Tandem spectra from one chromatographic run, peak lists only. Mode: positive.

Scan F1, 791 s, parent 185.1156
strong (>30%): 185.115
medium (5-30%): 143.958 179.980 163.991 125.063 117.942 162.998 140.995 139.988 168.031 115.968

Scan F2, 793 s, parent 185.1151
strong (>30%): 185.116
medium (5-30%): 143.958 114.954 132.963 161.960 116.969 141.978 143.916 167.117 139.989 179.978 145.946 162.992 162.974 163.985

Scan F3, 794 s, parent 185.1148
strong (>30%): 185.112
medium (5-30%): 114.954 162.992 161.966 163.992 143.959 115.984 132.967 171.970 121.968 117.960 179.977 117.981
weak (<5%): 163.959

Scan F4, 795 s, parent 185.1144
strong (>30%): 185.115
medium (5-30%): 162.995 114.956 161.970 132.969 115.966 171.980 143.956 179.981 101.060 117.978 145.938 145.980 118.969 117.933 169.957 163.965
weak (<5%): 122.956

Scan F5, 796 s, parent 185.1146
strong (>30%): 185.114
medium (5-30%): 163.989 163.957 132.968 139.061 115.969 117.976 114.954 121.955 121.969 161.966 179.977 148.958 143.959
weak (<5%): 162.998

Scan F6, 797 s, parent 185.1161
strong (>30%): 185.117
medium (5-30%): 143.958 162.989 163.985 133.971 114.955 173.984 179.984 163.965
weak (<5%): 120.976 161.973 168.919 117.975

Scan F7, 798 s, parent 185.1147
strong (>30%): 185.114
medium (5-30%): 161.974 163.986 140.995 162.990 115.962
weak (<5%): 143.961 144.982 117.977 123.974 116.952 162.954 165.985 163.960 121.969

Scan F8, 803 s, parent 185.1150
strong (>30%): 185.114
medium (5-30%): 143.961 161.970 114.956 179.982 163.987 160.054 162.996 110.959 116.979 117.980 169.013 172.983 120.053 141.072 167.081 144.978 132.970

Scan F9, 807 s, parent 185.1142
strong (>30%): 185.114
medium (5-30%): 163.989 117.980 161.971 146.083 162.975 163.956 145.956 169.159 161.939 122.957 124.064 128.046 162.993 163.171

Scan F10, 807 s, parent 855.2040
strong (>30%): 855.200 300.058 371.101 356.070
medium (5-30%): 225.047 372.103 373.104 223.066 285.007 374.102 357.083 355.070 359.030 431.082 360.028 447.133 343.011 286.011

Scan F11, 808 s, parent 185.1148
strong (>30%): 185.116 163.985
medium (5-30%): 161.971 162.970 132.967 162.993 143.953 125.099 163.960 181.975 140.993 117.977 130.955 120.132 116.973 139.987

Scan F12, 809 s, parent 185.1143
strong (>30%): 185.114
medium (5-30%): 161.971 143.960 115.968 163.970 132.966 148.088 116.973 179.981

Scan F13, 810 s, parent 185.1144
strong (>30%): 185.114
medium (5-30%): 143.958 114.958 161.968 163.988 173.045 144.984 148.964 121.967 117.976 163.960 162.980 164.118 171.984 130.067 173.983
weak (<5%): 145.953

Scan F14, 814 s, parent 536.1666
strong (>30%): 299.065 239.096
medium (5-30%): 503.114 519.136 345.980 521.138 189.095 505.097 281.049 339.140 300.059 301.061 326.949 415.035 355.081 393.303 165.076 299.005

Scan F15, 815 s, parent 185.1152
strong (>30%): 185.114
medium (5-30%): 163.988 155.017 162.989 130.951 115.951 121.966 134.963 116.951 116.967 132.967 143.957 161.970 172.994 150.956 167.076 122.960 163.958

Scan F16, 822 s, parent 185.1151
strong (>30%): 185.116 163.988
medium (5-30%): 143.957 145.956 161.969 115.964 181.980 114.956 116.945 117.981 171.968 141.958 144.978 156.075 162.994 179.979 132.966 133.976

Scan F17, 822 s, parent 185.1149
strong (>30%): 185.116 161.967
medium (5-30%): 163.988 162.993 116.973 132.966 143.961 115.950 114.955 121.964 135.969 115.989
weak (<5%): 117.946 144.952 146.968 117.975

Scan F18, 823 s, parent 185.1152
strong (>30%): 185.116
medium (5-30%): 162.991 161.968 114.958 163.980 145.952 140.997 164.004 132.965 116.946 172.988 167.057
weak (<5%): 117.977 135.990

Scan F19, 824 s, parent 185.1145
strong (>30%): 185.115
medium (5-30%): 163.985 148.961 143.966 115.958 179.977 161.970 114.958 132.966 162.968
weak (<5%): 141.035 162.993 157.964 117.980

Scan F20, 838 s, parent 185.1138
strong (>30%): 185.114
medium (5-30%): 161.971 163.986 162.986 148.963 115.964 181.972 179.988 132.968
weak (<5%): 114.957 143.961 74.937 92.947

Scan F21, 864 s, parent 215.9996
strong (>30%): 173.988 87.977
medium (5-30%): 216.001 133.931 193.003 192.003 195.006 174.986 173.958 191.933 174.955
weak (<5%): 210.081

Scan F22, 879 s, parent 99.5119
strong (>30%): 97.009 88.004
medium (5-30%): 89.003 98.007 87.006
weak (<5%): 97.892 74.937

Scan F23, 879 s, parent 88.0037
strong (>30%): 83.997 82.994

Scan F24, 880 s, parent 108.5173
strong (>30%): 98.013
medium (5-30%): 87.004 80.930 86.010 95.999 106.938 98.945
weak (<5%): 97.011 89.005 99.953 82.929 106.016

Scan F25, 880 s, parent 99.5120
strong (>30%): 88.006 97.010 98.008
medium (5-30%): 89.003 87.003 96.010 92.946 80.940 78.998 75.927

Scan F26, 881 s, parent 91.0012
strong (>30%): 88.003 89.001
medium (5-30%): 87.004 91.000 78.998 79.995
weak (<5%): 83.998

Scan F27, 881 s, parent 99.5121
strong (>30%): 87.004 97.010 88.006 98.005
medium (5-30%): 77.999 79.003 89.001 96.006 74.936

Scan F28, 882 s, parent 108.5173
strong (>30%): 87.003
medium (5-30%): 98.014 96.012 77.001 95.011 80.931 107.016 78.000 105.011 98.942
weak (<5%): 86.006 82.994 97.958

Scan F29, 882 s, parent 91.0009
strong (>30%): 88.005 89.004 87.004 78.998
medium (5-30%): 81.999 80.002 84.946

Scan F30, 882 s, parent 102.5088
strong (>30%): 88.023 97.027
medium (5-30%): 91.001 79.016 100.002
weak (<5%): 81.996 96.998 92.043 94.000 91.994 80.020 100.099

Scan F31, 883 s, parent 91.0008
strong (>30%): 88.004 87.004
medium (5-30%): 89.003 78.998 78.032 79.017

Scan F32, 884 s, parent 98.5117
strong (>30%): 87.004 96.008
medium (5-30%): 97.010 77.999 82.995 86.005

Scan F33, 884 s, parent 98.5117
strong (>30%): 87.004 96.008
medium (5-30%): 97.008 95.011 77.996
weak (<5%): 88.023 90.007

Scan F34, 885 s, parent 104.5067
strong (>30%): 91.998
medium (5-30%): 90.021 81.009 84.005 101.004 98.950

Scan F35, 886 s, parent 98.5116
strong (>30%): 87.004 96.008
medium (5-30%): 97.010 79.017 77.999 86.005 90.949
weak (<5%): 90.990 89.940

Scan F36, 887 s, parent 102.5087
strong (>30%): 88.023 79.017
medium (5-30%): 97.025 100.033 89.021 91.000
weak (<5%): 100.008

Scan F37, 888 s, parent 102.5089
strong (>30%): 88.024 79.017
medium (5-30%): 97.027 90.017 81.015 85.006 74.938 78.935 89.961
weak (<5%): 81.061

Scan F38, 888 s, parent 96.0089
strong (>30%): 92.999
medium (5-30%): 83.996 84.926 92.004

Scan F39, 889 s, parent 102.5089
strong (>30%): 88.022
medium (5-30%): 79.018 97.025 99.024 91.001 79.004 81.997 100.000
weak (<5%): 74.952 89.020

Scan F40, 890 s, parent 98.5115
strong (>30%): 87.003 96.008
medium (5-30%): 97.008 88.009 77.997
weak (<5%): 86.007 89.949 95.012 77.000

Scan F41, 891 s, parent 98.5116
strong (>30%): 87.004 96.009
medium (5-30%): 90.947 78.001 86.009 97.011 79.016 80.940 95.063
weak (<5%): 89.963 87.099

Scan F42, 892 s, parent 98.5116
strong (>30%): 87.004 96.009
medium (5-30%): 77.998
weak (<5%): 86.007 88.944 88.010 95.013 97.010 80.941 90.952

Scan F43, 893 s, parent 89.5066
strong (>30%): 87.004
medium (5-30%): 86.007
weak (<5%): 77.999 88.005 77.003 82.995

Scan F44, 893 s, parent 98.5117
strong (>30%): 96.009 87.004
medium (5-30%): 90.950 77.999 88.023
weak (<5%): 93.098 89.964 95.020 97.005 86.979 82.996

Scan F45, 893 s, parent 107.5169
strong (>30%): 86.006 77.002 95.010
medium (5-30%): 97.952 84.011 98.951 98.926 96.011 97.028 88.931

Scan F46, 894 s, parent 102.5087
strong (>30%): 88.023
medium (5-30%): 79.018 97.027

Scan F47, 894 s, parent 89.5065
strong (>30%): 87.004
medium (5-30%): 77.998
weak (<5%): 86.007 88.006

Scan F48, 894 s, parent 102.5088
strong (>30%): 88.022 97.028 79.016
medium (5-30%): 99.005 92.940 84.040 88.099

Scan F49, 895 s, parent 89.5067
strong (>30%): 87.003
medium (5-30%): 77.998
weak (<5%): 79.019

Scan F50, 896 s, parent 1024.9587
strong (>30%): 1001.945 1024.953 1003.942
medium (5-30%): 1002.949 789.987 722.968 889.932 861.982 887.938 981.945 677.976 551.883 686.885 511.875
weak (<5%): 770.023 565.973 607.956 710.917

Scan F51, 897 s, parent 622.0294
strong (>30%): 622.027
medium (5-30%): 247.938 101.995 269.931 241.945 331.951 267.943 475.991 393.971 173.985 350.728 249.925 196.971 229.921 254.928 288.928 182.972 248.916

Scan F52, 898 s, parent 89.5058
strong (>30%): 87.005
medium (5-30%): 77.999 86.004 82.995 86.035

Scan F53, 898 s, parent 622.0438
strong (>30%): 476.000 245.939 247.931 227.922 289.905 246.920 185.950 372.947 285.937 351.963 413.973 311.944 330.014 287.953 248.908 582.708 143.998 316.949

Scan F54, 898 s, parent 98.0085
strong (>30%): 87.005
medium (5-30%): 88.002 96.010 88.954 89.003
weak (<5%): 90.949 81.939

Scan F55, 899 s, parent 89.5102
strong (>30%): 87.003
medium (5-30%): 77.999
weak (<5%): 87.093

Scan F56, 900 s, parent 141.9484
strong (>30%): 121.967
medium (5-30%): 131.963 112.958 116.945 113.960 86.948 97.965 127.939 118.945 84.939 90.948 118.968
weak (<5%): 85.938 88.931 105.939 122.020 128.936 96.079

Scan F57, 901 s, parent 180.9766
strong (>30%): 159.969 141.959 130.967 113.962
medium (5-30%): 90.948 140.955 131.975 97.969 158.969 106.942 177.981 118.940 117.947 123.962 128.939 88.931 111.947 100.944

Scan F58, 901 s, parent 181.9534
strong (>30%): 141.958
medium (5-30%): 159.967 97.968 98.974 177.977 100.945 74.957 140.960 142.980 127.944 106.944 148.964 113.964 114.960 150.942 159.016
weak (<5%): 133.946 139.959

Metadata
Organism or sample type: Citrus sinensis
MS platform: maXis 4G
Material: leaf
Strain: Valencia orange
Extract: ethanol
Project: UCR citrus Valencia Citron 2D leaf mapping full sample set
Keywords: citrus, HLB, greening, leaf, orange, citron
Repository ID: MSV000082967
